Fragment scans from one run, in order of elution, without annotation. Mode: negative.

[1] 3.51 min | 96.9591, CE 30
strong (>30%): 96.9590 78.9579
medium (5-30%): 79.9562

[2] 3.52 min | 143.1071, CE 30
strong (>30%): 79.9562 143.1073
weak (<5%): 95.3442 84.9278 83.3545 64.8222 65.5970 54.4197

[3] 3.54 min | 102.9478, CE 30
strong (>30%): 87.9243
medium (5-30%): 59.0125 57.0332 93.8747

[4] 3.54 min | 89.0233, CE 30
strong (>30%): 89.0233
weak (<5%): 65.0064 83.9091 56.9840 70.9086

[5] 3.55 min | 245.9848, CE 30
strong (>30%): 61.9872

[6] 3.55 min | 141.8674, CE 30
strong (>30%): 141.8676
medium (5-30%): 123.9013
weak (<5%): 136.3108 128.2242 67.6512 128.2793 85.7281 61.6633 119.6310

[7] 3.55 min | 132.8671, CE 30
strong (>30%): 68.9946 132.8672 112.9847

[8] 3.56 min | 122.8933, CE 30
strong (>30%): 122.8934 78.9968
medium (5-30%): 94.9923 95.0128 120.9393 53.9108

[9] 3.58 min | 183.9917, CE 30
strong (>30%): 68.9945 112.9847 113.9880
medium (5-30%): 69.9978 61.9870 57.9745 114.9891

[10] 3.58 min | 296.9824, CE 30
strong (>30%): 112.9848 68.9946
medium (5-30%): 166.9232 135.9122

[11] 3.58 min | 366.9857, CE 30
strong (>30%): 112.9847 182.9886
medium (5-30%): 68.9944

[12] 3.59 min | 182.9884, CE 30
strong (>30%): 112.9847 68.9945

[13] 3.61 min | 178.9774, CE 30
strong (>30%): 134.9872 90.9970
medium (5-30%): 178.9777 104.9273

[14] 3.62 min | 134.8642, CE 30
strong (>30%): 134.8645
medium (5-30%): 90.9968
weak (<5%): 91.9219 90.9232

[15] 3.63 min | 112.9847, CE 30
strong (>30%): 68.9945

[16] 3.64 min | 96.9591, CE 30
strong (>30%): 96.9591 78.9579
medium (5-30%): 79.9562

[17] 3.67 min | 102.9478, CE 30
strong (>30%): 87.9242
medium (5-30%): 59.0126 92.6270 87.3076 59.6026 61.5671 57.2182

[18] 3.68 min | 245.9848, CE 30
strong (>30%): 61.9871

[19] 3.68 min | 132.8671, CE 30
strong (>30%): 68.9946 132.8672 112.9847

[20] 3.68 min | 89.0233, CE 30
strong (>30%): 89.0233
weak (<5%): 59.0126 59.7327 79.8461 76.0478

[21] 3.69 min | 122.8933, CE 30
strong (>30%): 122.8933 78.9970 87.9243
medium (5-30%): 94.9920 95.0126 105.9354 66.0328

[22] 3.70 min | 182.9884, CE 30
strong (>30%): 112.9847 68.9946

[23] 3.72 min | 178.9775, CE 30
strong (>30%): 134.9873 90.9971
medium (5-30%): 178.9777 104.9270

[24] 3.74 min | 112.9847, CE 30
strong (>30%): 68.9946

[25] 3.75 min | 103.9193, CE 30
strong (>30%): 103.9192
medium (5-30%): 87.9241
weak (<5%): 99.1111 61.0374

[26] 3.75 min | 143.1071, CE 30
strong (>30%): 79.9563 143.1071
medium (5-30%): 125.8979 87.0555

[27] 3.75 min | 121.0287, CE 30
strong (>30%): 121.0287
medium (5-30%): 93.0335
weak (<5%): 98.9208 81.9682 75.9160

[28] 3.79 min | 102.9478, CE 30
strong (>30%): 87.9241
medium (5-30%): 59.0125 77.9499

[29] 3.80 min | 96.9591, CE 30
strong (>30%): 96.9591 78.9579
weak (<5%): 79.9563

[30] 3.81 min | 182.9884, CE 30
strong (>30%): 112.9847 68.9945
medium (5-30%): 94.9160
weak (<5%): 138.9641

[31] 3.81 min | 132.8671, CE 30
strong (>30%): 132.8671 68.9945
medium (5-30%): 112.9847
weak (<5%): 104.9853

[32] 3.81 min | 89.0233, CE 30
strong (>30%): 89.0234
weak (<5%): 59.0124 86.8816 61.0244

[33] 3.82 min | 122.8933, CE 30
strong (>30%): 122.8933 78.9969
medium (5-30%): 87.9241 94.9920 95.0129 105.9346 90.9382

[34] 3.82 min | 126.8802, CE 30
strong (>30%): 126.8804
medium (5-30%): 83.0490
weak (<5%): 65.9235

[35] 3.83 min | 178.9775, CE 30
strong (>30%): 134.9872 90.9970
medium (5-30%): 178.9773 104.9271

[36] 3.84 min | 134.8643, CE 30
strong (>30%): 134.8647
medium (5-30%): 90.9972
weak (<5%): 91.9218 90.9235 130.0523

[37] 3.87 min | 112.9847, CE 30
strong (>30%): 68.9946

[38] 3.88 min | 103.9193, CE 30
strong (>30%): 103.9193
medium (5-30%): 87.9240
weak (<5%): 71.7043 73.8807 57.4226

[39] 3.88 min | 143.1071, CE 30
strong (>30%): 79.9562 143.1070
medium (5-30%): 125.8984 92.4021
weak (<5%): 85.2299 50.4601

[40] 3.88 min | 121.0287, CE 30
strong (>30%): 121.0285
medium (5-30%): 93.0334
weak (<5%): 61.9871 91.0685

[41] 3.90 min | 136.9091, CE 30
strong (>30%): 92.9190
medium (5-30%): 93.0335 108.0210

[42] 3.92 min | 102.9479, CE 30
strong (>30%): 87.9241
medium (5-30%): 63.6411 50.1750 55.3765 53.1271

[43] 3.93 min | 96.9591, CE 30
strong (>30%): 96.9591 78.9579
medium (5-30%): 79.9563

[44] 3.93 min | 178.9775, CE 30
strong (>30%): 134.9873 90.9971
medium (5-30%): 178.9778 104.9271

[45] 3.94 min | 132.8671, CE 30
strong (>30%): 132.8671
medium (5-30%): 68.9947 112.9845
weak (<5%): 80.0869 116.9536

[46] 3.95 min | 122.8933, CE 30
strong (>30%): 122.8934 78.9970 94.9920
medium (5-30%): 87.9241 95.0127 105.9355 94.9795

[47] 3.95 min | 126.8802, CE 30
strong (>30%): 126.8804
medium (5-30%): 117.5130 116.1759
weak (<5%): 58.9845

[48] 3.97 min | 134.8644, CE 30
strong (>30%): 134.8646
medium (5-30%): 90.9971
weak (<5%): 90.9234

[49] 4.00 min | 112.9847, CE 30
strong (>30%): 68.9945

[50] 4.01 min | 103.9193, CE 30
strong (>30%): 103.9193
medium (5-30%): 87.9244
weak (<5%): 61.9870 69.9062

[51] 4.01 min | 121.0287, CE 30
strong (>30%): 121.0287
medium (5-30%): 93.0334 61.9869
weak (<5%): 71.8793

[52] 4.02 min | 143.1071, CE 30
strong (>30%): 79.9562 143.1069
medium (5-30%): 125.8983 88.0516 96.8598
weak (<5%): 55.0187

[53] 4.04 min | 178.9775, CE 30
strong (>30%): 134.9872 90.9971
medium (5-30%): 178.9776 104.9271

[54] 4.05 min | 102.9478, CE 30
strong (>30%): 87.9242
medium (5-30%): 59.0127 78.0470

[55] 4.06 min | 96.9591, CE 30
strong (>30%): 96.9591 78.9579
medium (5-30%): 79.9562

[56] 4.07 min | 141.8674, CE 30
strong (>30%): 141.8676 123.9011
weak (<5%): 98.9009

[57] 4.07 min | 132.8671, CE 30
strong (>30%): 132.8671
medium (5-30%): 68.9946
weak (<5%): 112.9845 124.5630 60.8618 84.1369 56.7673 56.4012

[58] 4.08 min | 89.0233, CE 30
strong (>30%): 89.0233
weak (<5%): 74.4743 53.1665 68.6157 69.6832 71.0126 61.2096

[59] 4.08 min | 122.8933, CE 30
strong (>30%): 122.8936 78.9968
medium (5-30%): 94.9918 87.9240 95.0125 94.9797 72.0239

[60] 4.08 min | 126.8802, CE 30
strong (>30%): 126.8803
medium (5-30%): 105.8463 96.9835 59.0652
weak (<5%): 54.9800

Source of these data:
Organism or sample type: Homo sapiens
MS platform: Thermo Q Exactive Orbitrap
Run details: material: cultured cells; method: negative mode, reversed phase; strain: 5637 bladder cancer cell line; time: 24 h; treatment: Hypoxia plus glucose restriction; sample source: 5637 cells
Project: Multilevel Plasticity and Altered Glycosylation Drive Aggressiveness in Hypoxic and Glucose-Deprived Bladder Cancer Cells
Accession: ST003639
